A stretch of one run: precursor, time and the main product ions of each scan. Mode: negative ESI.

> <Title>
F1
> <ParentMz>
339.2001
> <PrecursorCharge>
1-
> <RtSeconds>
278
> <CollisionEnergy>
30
       mz    I(rel)
  199.852      0.58
  339.200    100.00
END

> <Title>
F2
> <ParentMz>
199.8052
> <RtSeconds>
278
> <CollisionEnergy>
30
       mz    I(rel)
  162.839     55.42
  164.836     52.54
  199.805    100.00
END

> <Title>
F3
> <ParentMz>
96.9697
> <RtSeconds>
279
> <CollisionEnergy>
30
       mz    I(rel)
   78.959     87.16
   96.970    100.00
END

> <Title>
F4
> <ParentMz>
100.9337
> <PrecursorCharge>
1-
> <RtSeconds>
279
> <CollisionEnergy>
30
       mz    I(rel)
   73.030      1.39
  100.934    100.00
END

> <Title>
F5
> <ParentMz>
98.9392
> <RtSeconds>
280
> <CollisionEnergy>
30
       mz    I(rel)
   49.038      0.84
   55.019      6.54
   71.014      3.48
   78.959      1.13
   98.939    100.00
END

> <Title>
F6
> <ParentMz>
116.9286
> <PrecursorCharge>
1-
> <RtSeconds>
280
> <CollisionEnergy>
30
       mz    I(rel)
   73.030      1.19
   99.926      2.08
  116.929    100.00
END

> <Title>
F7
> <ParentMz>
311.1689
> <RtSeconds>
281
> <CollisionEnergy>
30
       mz    I(rel)
  199.851      8.19
  200.851      2.04
  275.202      3.27
  293.212      8.94
  311.170    100.00
END

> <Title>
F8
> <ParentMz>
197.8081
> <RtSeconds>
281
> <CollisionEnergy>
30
       mz    I(rel)
  160.842     28.00
  162.839     72.12
  197.808    100.00
END

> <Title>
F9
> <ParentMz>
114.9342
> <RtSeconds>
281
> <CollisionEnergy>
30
       mz    I(rel)
   71.014      1.00
   97.931      2.28
   99.926      0.91
  114.934    100.00
END

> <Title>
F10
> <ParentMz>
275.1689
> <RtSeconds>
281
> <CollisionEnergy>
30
       mz    I(rel)
   63.946      1.55
   79.957      3.23
   80.965      2.23
  199.851      3.58
  239.799      4.82
  275.169    100.00
END

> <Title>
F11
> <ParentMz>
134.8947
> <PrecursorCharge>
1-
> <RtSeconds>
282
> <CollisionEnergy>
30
       mz    I(rel)
  134.047      1.05
  134.867      4.03
  134.895    100.00
  134.922      0.87
  135.031      1.23
END

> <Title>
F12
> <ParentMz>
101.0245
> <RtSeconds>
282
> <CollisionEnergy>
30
       mz    I(rel)
   73.029     86.83
  101.025    100.00
END

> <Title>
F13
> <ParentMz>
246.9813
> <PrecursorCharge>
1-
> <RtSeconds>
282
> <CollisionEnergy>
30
       mz    I(rel)
  116.929      2.78
  130.993     61.33
  226.935      3.39
  226.964      3.81
  246.981    100.00
END

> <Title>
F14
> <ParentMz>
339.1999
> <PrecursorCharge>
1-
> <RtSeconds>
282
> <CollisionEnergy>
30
       mz    I(rel)
  199.852      0.71
  339.200    100.00
END

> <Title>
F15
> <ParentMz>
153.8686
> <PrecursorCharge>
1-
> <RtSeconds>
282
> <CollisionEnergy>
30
       mz    I(rel)
   63.916      0.82
   82.030      1.12
   90.940      0.79
  103.989      0.85
  112.041      1.07
  153.869    100.00
END

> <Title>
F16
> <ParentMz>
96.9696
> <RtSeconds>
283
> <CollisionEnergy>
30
       mz    I(rel)
   78.959     93.31
   96.970    100.00
END

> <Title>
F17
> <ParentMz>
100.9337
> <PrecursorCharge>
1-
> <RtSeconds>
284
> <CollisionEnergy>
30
       mz    I(rel)
   73.030      1.18
  100.934    100.00
END

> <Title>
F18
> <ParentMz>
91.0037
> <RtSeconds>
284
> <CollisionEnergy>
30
       mz    I(rel)
   44.998    100.00
END

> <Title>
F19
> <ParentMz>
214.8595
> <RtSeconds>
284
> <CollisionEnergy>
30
       mz    I(rel)
   59.014     73.34
   90.062      3.81
  102.916      4.03
  114.934     16.47
  116.929     30.00
  125.875      4.83
  127.873      4.73
  197.119      4.56
  197.857     87.94
  214.859    100.00
END

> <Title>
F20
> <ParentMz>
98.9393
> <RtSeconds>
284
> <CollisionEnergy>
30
       mz    I(rel)
   52.974      0.84
   55.019      5.50
   71.014      2.38
   98.939    100.00
END

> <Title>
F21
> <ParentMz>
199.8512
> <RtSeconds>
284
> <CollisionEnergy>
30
       mz    I(rel)
  162.839    100.00
  164.836     87.65
  199.851     56.63
END

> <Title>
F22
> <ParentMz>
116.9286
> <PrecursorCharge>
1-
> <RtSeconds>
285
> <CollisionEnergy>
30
       mz    I(rel)
   73.029      1.05
   99.926      1.94
  116.929    100.00
END

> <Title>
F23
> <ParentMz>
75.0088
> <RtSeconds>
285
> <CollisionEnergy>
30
       mz    I(rel)
   72.993      1.67
   75.009    100.00
END

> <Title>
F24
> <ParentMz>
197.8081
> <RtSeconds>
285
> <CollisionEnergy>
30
       mz    I(rel)
  160.842     27.54
  162.839     71.73
  197.808    100.00
END

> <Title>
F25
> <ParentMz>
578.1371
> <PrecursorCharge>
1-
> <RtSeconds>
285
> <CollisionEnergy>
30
       mz    I(rel)
   67.912      6.75
  100.934    100.00
  144.924     40.11
  200.859     42.80
END

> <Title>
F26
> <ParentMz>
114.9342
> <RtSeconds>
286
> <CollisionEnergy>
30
       mz    I(rel)
   71.014      0.65
   97.931      2.22
   99.926      0.56
  114.934    100.00
END

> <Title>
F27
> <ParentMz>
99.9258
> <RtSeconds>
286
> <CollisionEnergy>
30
       mz    I(rel)
   48.905      1.06
   59.014      1.04
   73.029      1.29
   83.931      1.99
   99.926    100.00
END

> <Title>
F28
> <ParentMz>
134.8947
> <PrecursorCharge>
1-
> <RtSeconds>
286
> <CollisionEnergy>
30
       mz    I(rel)
  134.047      0.99
  134.866      3.86
  134.895    100.00
  134.922      0.81
  135.031      1.11
END

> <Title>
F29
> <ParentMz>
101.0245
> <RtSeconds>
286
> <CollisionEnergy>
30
       mz    I(rel)
   73.029     57.05
  101.025    100.00
END

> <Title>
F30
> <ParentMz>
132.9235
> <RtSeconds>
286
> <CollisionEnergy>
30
       mz    I(rel)
  100.934     26.29
  115.921    100.00
  132.923     38.57
END

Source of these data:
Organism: Lacticaseibacillus casei
MS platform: Thermo Orbitrap Exploris 120
Medium: MRS
Treatment: hydrogen peroxide oxidative stress
Dose: 1.5 mM
Material: bacterial cells
Genotype: evolved strain
Method: negative ion mode, reversed phase
Time: 2 hours
Project: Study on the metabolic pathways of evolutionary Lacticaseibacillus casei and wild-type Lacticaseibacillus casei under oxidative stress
